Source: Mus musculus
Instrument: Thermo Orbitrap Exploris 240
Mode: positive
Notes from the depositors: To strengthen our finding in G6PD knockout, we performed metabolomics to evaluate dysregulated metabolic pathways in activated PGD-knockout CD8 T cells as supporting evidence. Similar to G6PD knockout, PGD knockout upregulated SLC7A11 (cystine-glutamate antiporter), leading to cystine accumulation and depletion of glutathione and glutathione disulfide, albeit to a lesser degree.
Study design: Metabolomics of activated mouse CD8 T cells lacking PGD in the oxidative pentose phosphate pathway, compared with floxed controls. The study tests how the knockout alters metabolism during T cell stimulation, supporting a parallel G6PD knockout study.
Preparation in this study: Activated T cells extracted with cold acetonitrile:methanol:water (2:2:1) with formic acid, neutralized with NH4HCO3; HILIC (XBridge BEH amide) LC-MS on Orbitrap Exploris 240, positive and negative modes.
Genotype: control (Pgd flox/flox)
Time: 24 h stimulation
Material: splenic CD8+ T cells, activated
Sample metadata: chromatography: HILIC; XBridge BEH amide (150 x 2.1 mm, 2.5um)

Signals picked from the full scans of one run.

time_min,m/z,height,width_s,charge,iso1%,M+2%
2.35,413.267,4.9e5,6,1,24,-
2.35,429.373,4.7e5,7,1,26,-
2.35,299.258,4.3e5,5,-,-,-
2.35,499.334,4.2e5,7,1,35,-
2.35,374.342,3.9e5,6,1,26,-
2.35,402.373,3.7e5,6,1,31,-
2.35,490.345,3.6e5,4,-,-,-
2.35,576.333,3.6e5,6,1,36,-
2.35,396.420,3.5e5,6,1,26,-
2.35,531.275,3.4e5,7,1,42,-
2.35,519.140,3.3e5,8,1,42,25
2.35,473.318,3.2e5,7,-,-,-
2.35,442.354,3.2e5,6,1,25,-
2.35,516.361,2.9e5,5,-,-,-
2.35,366.323,2.6e5,5,-,-,-
2.35,424.452,2.5e5,6,1,30,-
2.35,544.392,2.5e5,6,-,-,-
2.35,260.168,2.4e5,5,-,-,-
2.35,479.444,2.3e5,6,-,-,-
2.35,554.441,2.2e5,7,1,29,-
2.35,261.148,2.1e5,4,-,-,-
2.35,382.405,2.0e5,5,-,-,-
2.35,767.564,1.9e5,13,1,74,-
2.35,494.174,1.8e5,5,-,-,-
2.35,547.412,1.6e5,4,-,-,-
2.35,537.486,1.6e5,7,-,-,-
2.35,586.439,1.5e5,6,1,45,-
2.35,477.428,1.5e5,6,-,-,-
2.35,452.483,1.4e5,8,-,-,-
2.35,696.476,1.3e5,6,-,-,-
2.35,704.196,1.3e5,4,-,-,-
2.35,637.305,1.2e5,8,-,-,-
2.35,491.444,1.2e5,6,-,-,-
2.35,410.436,1.2e5,6,-,-,-
2.35,595.203,1.2e5,4,-,-,-
2.35,634.541,1.1e5,5,-,-,-
2.35,522.380,1.1e5,4,-,-,-
2.35,357.301,1.1e5,4,-,-,-
2.35,344.316,1.1e5,8,-,-,-
2.35,572.423,1.0e5,4,-,-,-
2.35,515.329,1.0e5,4,-,-,-
2.35,480.405,9.8e4,6,-,-,-
2.35,501.350,9.5e4,4,-,-,-
2.35,658.542,8.9e4,8,-,-,-
2.35,708.471,8.7e4,4,-,-,-
2.35,660.558,8.3e4,7,-,-,-
2.35,442.405,8.0e4,7,-,-,-
2.35,854.210,7.9e4,5,-,-,-
2.35,513.350,7.3e4,4,-,-,-
2.35,589.328,6.8e4,4,-,-,-
2.35,607.393,6.1e4,6,-,-,-
2.37,398.363,6.5e5,6,1,23,-
2.37,354.373,5.5e5,6,1,23,-
2.37,368.389,4.7e5,6,1,24,-
2.37,370.332,3.9e5,7,1,25,-
2.37,365.339,3.8e5,6,-,-,-
2.37,313.274,3.5e5,6,-,-,-
2.37,998.760,3.5e5,4,1,56,-
2.37,403.233,2.9e5,5,-,-,-
2.37,385.416,2.1e5,4,-,-,-
2.37,480.368,2.0e5,6,-,-,-
2.37,396.384,1.9e5,6,-,-,-
2.37,330.301,1.8e5,5,-,-,-
2.37,405.264,1.7e5,5,-,-,-
2.37,353.342,1.7e5,6,-,-,-
2.37,421.366,1.4e5,6,-,-,-
2.37,280.263,1.4e5,13,-,-,-
2.37,474.313,1.4e5,4,-,-,-
2.37,457.287,1.2e5,5,-,-,-
2.37,505.447,1.1e5,6,-,-,-
2.37,450.322,1.1e5,5,-,-,-
2.37,412.379,1.1e5,7,-,-,-
2.37,713.424,1.0e5,5,-,-,-
2.37,316.285,9.7e4,28,-,-,-
2.37,409.179,9.7e4,8,-,-,-
2.37,386.342,8.8e4,4,-,-,-
2.37,358.332,8.6e4,6,-,-,-
2.37,426.395,7.9e4,4,-,-,-
2.37,366.337,7.1e4,5,-,-,-
2.37,447.384,7.1e4,4,-,-,-
2.37,647.460,7.0e4,9,-,-,-
2.37,420.332,6.5e4,7,-,-,-
2.38,506.455,5.7e5,7,1,26,-
2.38,484.255,3.9e5,5,-,-,-
2.38,285.242,3.8e5,5,-,-,-
2.38,311.295,3.6e5,6,-,-,-
2.38,297.279,3.2e5,6,-,-,-
2.38,446.400,3.2e5,6,1,27,-
2.38,368.353,2.8e5,7,-,-,-
2.38,463.449,2.7e5,8,1,27,-
2.38,283.263,2.5e5,9,-,-,-
2.38,423.381,2.4e5,6,-,-,-
2.38,382.369,1.9e5,6,-,-,-
2.38,504.390,1.9e5,6,-,-,-
2.38,414.228,1.7e5,4,-,-,-
2.38,356.316,1.4e5,7,-,-,-
2.38,371.400,1.3e5,5,-,-,-
2.38,439.426,1.3e5,7,-,-,-
2.38,281.247,1.2e5,13,-,-,-
2.38,227.660,1.2e5,8,-,-,-
